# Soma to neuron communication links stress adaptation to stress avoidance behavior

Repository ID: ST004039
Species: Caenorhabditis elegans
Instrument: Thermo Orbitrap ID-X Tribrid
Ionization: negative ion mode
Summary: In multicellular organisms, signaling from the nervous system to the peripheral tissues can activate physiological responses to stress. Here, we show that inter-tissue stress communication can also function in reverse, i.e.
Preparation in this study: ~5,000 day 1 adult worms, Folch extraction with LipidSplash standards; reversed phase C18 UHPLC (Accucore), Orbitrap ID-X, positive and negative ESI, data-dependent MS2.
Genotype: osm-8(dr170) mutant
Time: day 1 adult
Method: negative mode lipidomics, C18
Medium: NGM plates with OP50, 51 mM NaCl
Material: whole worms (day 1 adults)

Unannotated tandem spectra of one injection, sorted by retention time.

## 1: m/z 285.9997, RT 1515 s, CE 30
59.0138 100
121.0298 16
122.0329 15
126.8896 11

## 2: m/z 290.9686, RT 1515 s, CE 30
59.0139 22
61.9883 100
65.8927 5
127.0013 18
141.0175 5

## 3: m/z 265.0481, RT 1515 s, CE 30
87.9516 12
121.0296 100

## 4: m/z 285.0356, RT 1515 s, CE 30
59.0137 14
121.0294 100
141.0169 7
203.0333 24

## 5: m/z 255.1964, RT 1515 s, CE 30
255.2041 3
255.2329 100

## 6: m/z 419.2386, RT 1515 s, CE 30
59.0139 66
141.0175 82
223.1245 37
255.2340 66
264.1253 50
337.2373 100

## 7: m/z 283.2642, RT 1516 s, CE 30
119.9472 1
283.2643 100

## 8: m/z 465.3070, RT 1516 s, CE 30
59.0138 100
135.9075 13
206.9621 12
405.2867 26

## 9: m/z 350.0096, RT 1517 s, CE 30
59.0139 40
61.9885 23
121.0296 100
267.2013 24

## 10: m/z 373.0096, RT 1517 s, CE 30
54.0533 22
59.0139 43
60.9148 21
61.9884 97
87.0340 23
127.0013 100
141.0169 69
143.9923 39
214.0376 21
246.7561 23
337.1351 24

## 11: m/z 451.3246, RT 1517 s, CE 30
61.9884 14
96.9841 7
121.0295 100
141.0173 8
146.9666 11
206.0077 15

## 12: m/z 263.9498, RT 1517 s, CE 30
51.6590 83
69.7900 100
211.7495 92

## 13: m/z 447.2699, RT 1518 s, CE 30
59.0143 20
83.8899 19
118.9703 44
119.9475 39
137.1223 17
141.0177 36
143.9928 18
150.8273 20
283.2299 17
283.2626 100
365.2678 57

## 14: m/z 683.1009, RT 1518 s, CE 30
95.3102 89
141.0336 92
192.7730 90
441.6336 100

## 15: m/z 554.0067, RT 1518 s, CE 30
61.9768 17
61.9881 21
62.0312 15
99.0447 15
143.9917 100
285.8087 15

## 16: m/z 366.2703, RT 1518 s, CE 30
61.9884 18
119.9469 62
121.0294 100
141.0172 16
203.0328 46
243.8166 11
284.2680 76

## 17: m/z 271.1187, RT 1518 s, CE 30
58.9968 92
246.8208 83
271.1176 100

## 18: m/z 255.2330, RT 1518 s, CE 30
255.1617 1
255.2042 3
255.2330 100
255.3037 1

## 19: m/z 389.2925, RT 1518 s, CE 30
59.0138 100
61.9884 3
143.9912 7

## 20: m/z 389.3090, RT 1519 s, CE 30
59.0138 100
61.9885 4
143.9912 7

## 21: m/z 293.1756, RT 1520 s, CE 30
61.9882 26
150.1872 17
166.0624 38
193.1597 100
221.1534 28
245.9096 17
249.1842 82
293.1779 77

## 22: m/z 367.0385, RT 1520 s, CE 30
59.0138 9
121.0295 100
122.0850 7
125.1424 6
141.0172 10
203.0321 47
205.9794 7
213.2117 7
280.1711 7
284.2679 17
308.9704 11

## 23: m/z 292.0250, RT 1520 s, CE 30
59.0139 64
61.9884 100
151.9793 24
248.2037 50

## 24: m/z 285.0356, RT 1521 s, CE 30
57.0084 4
59.0137 16
83.9950 4
85.8822 4
121.0294 100
141.0168 5
141.0745 4
203.0323 30

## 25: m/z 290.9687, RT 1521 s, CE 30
59.0140 21
61.9883 100
127.0014 16
141.0165 10
184.9560 6

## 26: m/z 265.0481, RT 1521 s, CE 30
79.0740 9
121.0294 100
137.9719 10
195.8169 9

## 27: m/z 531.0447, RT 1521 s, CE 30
90.1028 22
96.8657 19
121.0295 42
141.0171 42
203.0319 100
528.9015 20

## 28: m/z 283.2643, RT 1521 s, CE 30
283.1830 1
283.2643 100
283.3466 1

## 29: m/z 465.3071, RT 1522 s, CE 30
59.0139 100
203.0347 17
302.8407 12
405.2829 20

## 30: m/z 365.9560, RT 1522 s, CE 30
59.0139 12
61.9884 6
119.9469 28
144.1614 5
151.9861 5
225.9282 6
283.2641 100
284.2679 18

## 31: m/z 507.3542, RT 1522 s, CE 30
59.0139 100
107.8724 22
116.9732 27
447.3387 27

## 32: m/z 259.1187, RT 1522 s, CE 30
121.0300 100
161.4953 39
248.2860 40
259.1205 57

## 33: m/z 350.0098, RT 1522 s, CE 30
59.0139 68
61.0566 21
121.0296 100
153.9612 24

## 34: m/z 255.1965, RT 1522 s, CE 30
255.2329 100

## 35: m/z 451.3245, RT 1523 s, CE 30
61.9884 18
119.9480 10
121.0294 100
143.9918 14
146.9663 18
206.0083 14
210.9548 8

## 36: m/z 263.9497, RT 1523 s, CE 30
83.3347 85
85.9889 96
86.6997 84
93.5485 88
176.4161 88
238.9727 100

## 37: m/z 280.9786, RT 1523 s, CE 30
60.7562 20
68.6402 18
72.3093 17
75.3131 16
116.9721 100

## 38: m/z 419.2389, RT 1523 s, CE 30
59.0139 82
126.0072 38
141.0174 100
255.2337 89
337.2362 54

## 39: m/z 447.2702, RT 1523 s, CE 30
50.9452 21
59.0139 31
65.0860 20
112.9618 22
118.9699 37
119.9475 55
141.0174 40
229.7410 18
283.2663 100
365.2697 61
405.2850 29
411.0840 20

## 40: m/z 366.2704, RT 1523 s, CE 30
61.9885 14
119.9468 61
121.0295 100
141.0163 16
143.9917 13
203.0317 59
284.2684 52
333.9613 12
339.7943 12

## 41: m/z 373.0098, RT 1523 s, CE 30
61.9882 100
127.0012 61
135.0706 23
141.0167 32
143.9923 23
197.8184 23

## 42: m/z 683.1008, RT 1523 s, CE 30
93.6696 76
121.7122 89
145.6615 96
155.2575 100

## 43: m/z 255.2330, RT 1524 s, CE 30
255.1620 1
255.2044 3
255.2329 100
255.3041 1

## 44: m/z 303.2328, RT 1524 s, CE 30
59.0139 100
110.0399 35
125.0956 33
303.2305 86

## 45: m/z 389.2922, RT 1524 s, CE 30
59.0138 100
61.9883 3
143.9913 8

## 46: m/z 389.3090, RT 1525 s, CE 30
59.0138 100
61.9885 3
143.9913 7

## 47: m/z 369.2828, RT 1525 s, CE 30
59.0138 83
61.0250 27
61.9882 59
99.0087 57
119.9477 42
146.9664 40
218.9075 28
369.2821 100

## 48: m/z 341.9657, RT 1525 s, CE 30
68.9959 23
112.9854 100
119.9472 20
147.8183 19
180.8715 17
198.1534 16
245.9244 17

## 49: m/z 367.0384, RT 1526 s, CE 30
59.0141 6
121.0294 100
141.0171 11
203.0322 51
241.7409 8
251.2849 7
283.2614 8
284.2683 15
308.9710 11

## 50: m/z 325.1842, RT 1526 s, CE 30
60.4417 25
69.2684 23
84.1698 21
167.5098 21
186.6503 27
298.1064 25
325.1881 100

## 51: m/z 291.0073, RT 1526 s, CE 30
59.0139 13
61.9883 100
127.0015 19
252.9676 5
262.2668 5
